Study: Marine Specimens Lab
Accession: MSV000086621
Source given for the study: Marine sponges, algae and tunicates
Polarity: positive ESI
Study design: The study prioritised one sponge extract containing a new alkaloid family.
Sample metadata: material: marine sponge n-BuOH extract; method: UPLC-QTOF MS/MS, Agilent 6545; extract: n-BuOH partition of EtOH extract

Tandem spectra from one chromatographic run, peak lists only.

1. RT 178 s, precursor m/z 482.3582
57.0656; 9.1 / 60.0755; 15.0 / 71.0684; 3.4 / 72.0419; 2.7 / 86.0919; 36.7 / 91.0270; 2.4 / 91.0504; 2.2 / 104.1016; 100.0 / 105.0278; 5.0 / 105.1028; 4.5 / 117.0626; 2.2 / 121.0603; 3.7 / 124.9939; 23.2 / 163.1043; 3.7 / 166.0540; 8.6 / 184.0667; 32.7 / 234.0880; 3.5 / 235.0641; 2.2

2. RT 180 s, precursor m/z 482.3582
57.0661; 7.1 / 58.0590; 2.4 / 60.0756; 11.7 / 69.0639; 2.4 / 75.0396; 4.9 / 82.0659; 2.9 / 85.0953; 4.3 / 86.0913; 51.7 / 87.0980; 3.7 / 95.0424; 2.6 / 104.1013; 100.0 / 105.0647; 5.9 / 105.1058; 12.1 / 121.0587; 5.6 / 122.0895; 2.5 / 124.9939; 29.9 / 166.0558; 5.0 / 184.0670; 37.7 / 185.0714; 3.9 / 224.1555; 2.0 / 279.1599; 2.1 / 336.2102; 2.1

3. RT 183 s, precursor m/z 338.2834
55.0143; 7.4 / 57.0286; 3.6 / 69.0250; 6.2 / 79.0088; 4.4 / 81.0242; 3.1 / 93.0235; 8.8 / 103.0054; 5.1 / 105.0215; 100.0 / 106.0260; 5.6 / 107.0365; 9.9 / 119.0323; 4.2 / 121.0506; 6.2 / 133.0487; 3.1 / 136.0598; 3.9 / 160.0566; 4.0 / 161.0798; 4.8 / 212.0899; 3.4 / 266.1355; 11.7 / 267.1346; 4.5 / 280.1507; 4.2 / 308.1819; 10.3 / 309.1842; 3.1

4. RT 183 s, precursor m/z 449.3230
69.0263; 9.8 / 76.9949; 8.9 / 84.0332; 25.6 / 102.0776; 14.2 / 106.0005; 17.5 / 120.0271; 12.0 / 120.9769; 19.4 / 162.0705; 19.8 / 173.0393; 8.4 / 191.1183; 8.1 / 209.0842; 10.5 / 242.1038; 12.9 / 274.1516; 8.0 / 327.1044; 17.3 / 333.1559; 9.8 / 361.2166; 100.0 / 362.2314; 14.4 / 406.2329; 8.2 / 415.3233; 8.2 / 419.1893; 8.4 / 431.2637; 57.7 / 432.2639; 28.0

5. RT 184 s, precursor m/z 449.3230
110.0413; 56.7 / 113.9783; 18.5 / 115.9954; 11.5 / 121.0138; 53.2 / 135.0273; 17.7 / 139.0246; 13.5 / 174.0387; 8.8 / 196.0737; 19.2 / 224.0915; 12.1 / 230.0980; 20.7 / 240.2078; 37.9 / 248.0579; 18.4 / 259.1761; 20.4 / 311.0807; 29.0 / 331.2191; 9.2 / 338.1084; 18.1 / 361.2175; 66.6 / 367.1820; 14.7 / 431.2670; 100.0 / 432.2718; 52.4 / 433.2746; 21.7 / 434.2798; 8.8

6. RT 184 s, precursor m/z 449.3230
94.0222; 21.7 / 98.0452; 14.0 / 105.0199; 22.3 / 121.0121; 11.4 / 121.0466; 18.3 / 176.0860; 21.2 / 178.0960; 8.4 / 192.1029; 5.0 / 219.1182; 5.9 / 232.1198; 10.1 / 276.1131; 10.6 / 277.1479; 6.1 / 315.1761; 14.7 / 319.0870; 4.7 / 361.2118; 24.4 / 361.2294; 24.3 / 362.2174; 10.1 / 363.2309; 9.9 / 377.1624; 9.8 / 431.2650; 100.0 / 432.2655; 24.8 / 433.2940; 8.6

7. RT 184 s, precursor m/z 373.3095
55.0139; 37.4 / 69.0261; 100.0 / 81.0241; 76.8 / 83.0386; 47.0 / 93.0211; 46.3 / 95.0380; 82.2 / 97.0543; 19.7 / 105.0214; 27.1 / 107.0370; 69.0 / 109.0520; 32.9 / 119.0336; 56.5 / 121.0514; 57.9 / 123.0633; 34.5 / 133.0479; 24.3 / 135.0651; 19.2 / 145.0472; 18.5 / 147.0639; 50.9 / 148.0671; 17.7 / 149.0807; 19.9 / 161.0785; 27.6 / 163.0977; 19.7 / 175.0924; 36.2

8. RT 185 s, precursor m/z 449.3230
69.0273; 15.7 / 82.0210; 19.4 / 97.0545; 22.2 / 104.8891; 11.0 / 104.9854; 7.6 / 121.0141; 28.8 / 121.0474; 13.5 / 161.0558; 17.5 / 179.0607; 18.7 / 180.1170; 12.2 / 215.1291; 7.9 / 250.0343; 8.5 / 287.2021; 7.5 / 302.0286; 7.9 / 303.1913; 14.5 / 361.2132; 58.7 / 362.2254; 32.8 / 395.2107; 8.9 / 413.2393; 18.0 / 431.2628; 100.0 / 431.3381; 14.1 / 432.2713; 62.5

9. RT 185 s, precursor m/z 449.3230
93.0194; 15.7 / 95.0007; 16.5 / 121.0130; 22.7 / 147.0620; 11.5 / 198.0819; 38.4 / 256.1178; 19.7 / 261.1788; 15.6 / 263.0880; 12.9 / 291.0952; 12.4 / 301.1886; 28.8 / 319.0872; 18.5 / 320.1011; 39.1 / 335.0826; 12.4 / 352.1975; 10.7 / 360.0795; 20.9 / 361.2278; 62.6 / 362.2197; 31.6 / 365.1317; 14.2 / 381.2103; 10.7 / 431.2666; 100.0 / 432.2725; 27.7 / 439.1876; 29.4

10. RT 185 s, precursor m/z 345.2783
55.0141; 6.4 / 56.9928; 100.0 / 59.0062; 7.5 / 69.0270; 19.4 / 79.0098; 6.8 / 81.0242; 27.1 / 83.0039; 10.0 / 91.0087; 6.4 / 93.0221; 23.9 / 95.0378; 18.3 / 97.0139; 6.6 / 105.0234; 10.8 / 107.0373; 21.2 / 109.0526; 14.4 / 111.0286; 5.6 / 119.0350; 7.4 / 121.0502; 40.7 / 123.0308; 6.9 / 133.0491; 10.0 / 135.0288; 42.8 / 159.0655; 5.4 / 177.0693; 11.3

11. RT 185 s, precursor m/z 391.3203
55.0149; 52.7 / 57.0278; 18.1 / 69.0279; 61.5 / 71.0074; 13.8 / 79.0085; 18.3 / 81.0241; 44.6 / 83.0392; 34.3 / 93.0229; 94.2 / 95.0386; 86.2 / 107.0371; 78.3 / 109.0525; 52.7 / 119.0362; 35.7 / 121.0511; 80.8 / 123.0676; 33.7 / 133.0478; 19.9 / 135.0693; 26.3 / 136.0676; 15.6 / 147.0659; 18.6 / 149.0823; 36.0 / 163.0949; 100.0 / 175.0952; 17.9 / 229.1429; 13.6

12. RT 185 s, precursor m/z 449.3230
86.0508; 28.7 / 95.0384; 46.6 / 101.0582; 35.6 / 112.0358; 39.6 / 146.0416; 16.0 / 176.0021; 17.2 / 201.0434; 25.6 / 202.1040; 19.0 / 229.1209; 14.6 / 244.0768; 14.0 / 247.1309; 24.3 / 255.1058; 40.1 / 257.1123; 22.5 / 261.1299; 15.2 / 275.1545; 42.4 / 300.1796; 23.1 / 320.0898; 42.7 / 361.2202; 52.8 / 378.1946; 24.6 / 392.1107; 14.3 / 431.2638; 100.0 / 432.2711; 36.1

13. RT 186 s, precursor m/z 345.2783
55.0133; 4.4 / 56.9934; 100.0 / 57.9956; 5.3 / 59.0084; 6.5 / 69.0266; 6.8 / 79.0089; 7.8 / 80.0033; 4.5 / 81.0247; 21.6 / 82.0282; 5.2 / 83.0043; 19.3 / 91.0074; 12.7 / 93.0229; 21.2 / 95.0376; 10.2 / 105.0212; 8.8 / 107.0394; 5.0 / 109.0139; 6.0 / 109.0507; 4.2 / 119.0357; 5.4 / 121.0513; 18.2 / 133.0508; 11.5 / 135.0302; 22.3 / 139.0599; 8.7

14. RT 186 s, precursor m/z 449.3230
72.0356; 100.0 / 79.0066; 38.8 / 82.9998; 27.2 / 86.0529; 29.5 / 95.0373; 94.4 / 96.0321; 30.0 / 105.9894; 41.9 / 112.0222; 44.6 / 121.0135; 51.9 / 130.0196; 39.7 / 138.0628; 55.9 / 138.0794; 35.9 / 145.0484; 46.2 / 157.0512; 35.1 / 227.0922; 38.9 / 265.0737; 70.2 / 292.1081; 34.2 / 319.0919; 78.9 / 361.2133; 97.2 / 405.2903; 33.3 / 408.2657; 34.5 / 431.2621; 80.3

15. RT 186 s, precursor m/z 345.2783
55.0147; 26.8 / 56.0180; 6.3 / 56.9938; 100.0 / 57.0304; 6.6 / 59.0094; 11.2 / 67.0124; 12.7 / 69.0283; 7.7 / 79.0102; 10.6 / 81.0249; 20.2 / 83.0036; 8.4 / 83.0418; 15.1 / 93.0241; 24.6 / 95.0390; 20.8 / 97.0176; 10.0 / 107.0373; 24.7 / 109.0527; 16.2 / 121.0515; 19.0 / 122.0562; 7.6 / 135.0280; 20.5 / 139.0599; 7.0 / 145.0490; 9.0 / 175.0941; 6.4

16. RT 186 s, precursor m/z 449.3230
55.0140; 39.8 / 70.0248; 24.0 / 72.0382; 100.0 / 82.0262; 23.4 / 105.0192; 46.2 / 113.0107; 39.1 / 121.0159; 50.5 / 139.0570; 52.9 / 150.0125; 32.5 / 158.0389; 23.9 / 194.0416; 34.6 / 195.0986; 51.0 / 201.0067; 24.8 / 240.0799; 30.7 / 319.0876; 56.8 / 320.1096; 23.6 / 333.1779; 30.3 / 361.2171; 41.1 / 362.2285; 28.6 / 391.1954; 28.0 / 431.2689; 42.6 / 432.2679; 33.1

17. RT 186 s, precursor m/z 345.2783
55.0140; 23.3 / 56.9936; 100.0 / 57.9946; 6.9 / 67.0107; 10.6 / 69.0253; 25.9 / 79.0099; 18.0 / 81.0247; 54.5 / 83.0051; 17.6 / 93.0235; 11.8 / 95.0101; 6.6 / 95.0390; 10.6 / 104.9832; 6.3 / 107.0368; 22.7 / 109.0530; 6.9 / 121.0141; 13.0 / 121.0508; 34.5 / 131.0346; 6.3 / 133.0461; 14.0 / 135.0276; 23.6 / 139.0560; 6.8 / 147.0630; 19.0 / 205.1089; 6.4

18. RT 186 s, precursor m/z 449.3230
57.0273; 38.3 / 62.9420; 28.4 / 67.0095; 66.3 / 72.0362; 51.1 / 104.9818; 41.9 / 121.0141; 75.1 / 137.0520; 64.3 / 161.0339; 29.6 / 167.0586; 75.4 / 176.0881; 50.2 / 178.1047; 44.0 / 194.1028; 52.3 / 217.0886; 31.3 / 269.1426; 32.0 / 296.1390; 41.7 / 302.1441; 35.1 / 319.0894; 100.0 / 320.0912; 33.9 / 323.1755; 29.2 / 361.2091; 48.2 / 362.2223; 29.3 / 431.2738; 75.3

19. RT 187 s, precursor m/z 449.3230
57.0641; 7.9 / 72.0790; 14.2 / 93.0691; 5.6 / 105.0623; 10.5 / 107.0487; 7.4 / 119.0481; 7.9 / 121.0595; 8.8 / 133.0608; 12.2 / 166.1373; 6.1 / 168.0682; 6.6 / 178.0609; 7.2 / 255.1783; 16.8 / 270.1740; 10.5 / 294.2110; 7.2 / 319.1298; 24.8 / 320.1479; 8.8 / 320.2770; 7.6 / 337.2215; 6.6 / 346.2684; 5.6 / 368.1370; 5.4 / 434.2952; 6.3 / 449.3174; 100.0

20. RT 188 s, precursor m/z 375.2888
55.0454; 28.7 / 57.0243; 12.6 / 57.0604; 19.3 / 69.0596; 18.8 / 77.0279; 16.5 / 81.0602; 19.9 / 85.0554; 13.9 / 93.0604; 100.0 / 95.0765; 22.6 / 105.0601; 23.3 / 107.0749; 74.5 / 109.0922; 37.2 / 111.0719; 24.3 / 119.0755; 46.0 / 121.0890; 27.9 / 133.0907; 31.8 / 135.1061; 23.3 / 145.0913; 13.6 / 147.1040; 37.1 / 149.1190; 17.7 / 163.1345; 36.8 / 187.1350; 17.5

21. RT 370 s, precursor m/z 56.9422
55.9339; 100.0 / 56.9394; 10.6

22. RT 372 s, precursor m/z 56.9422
55.9341; 100.0 / 56.9407; 8.1
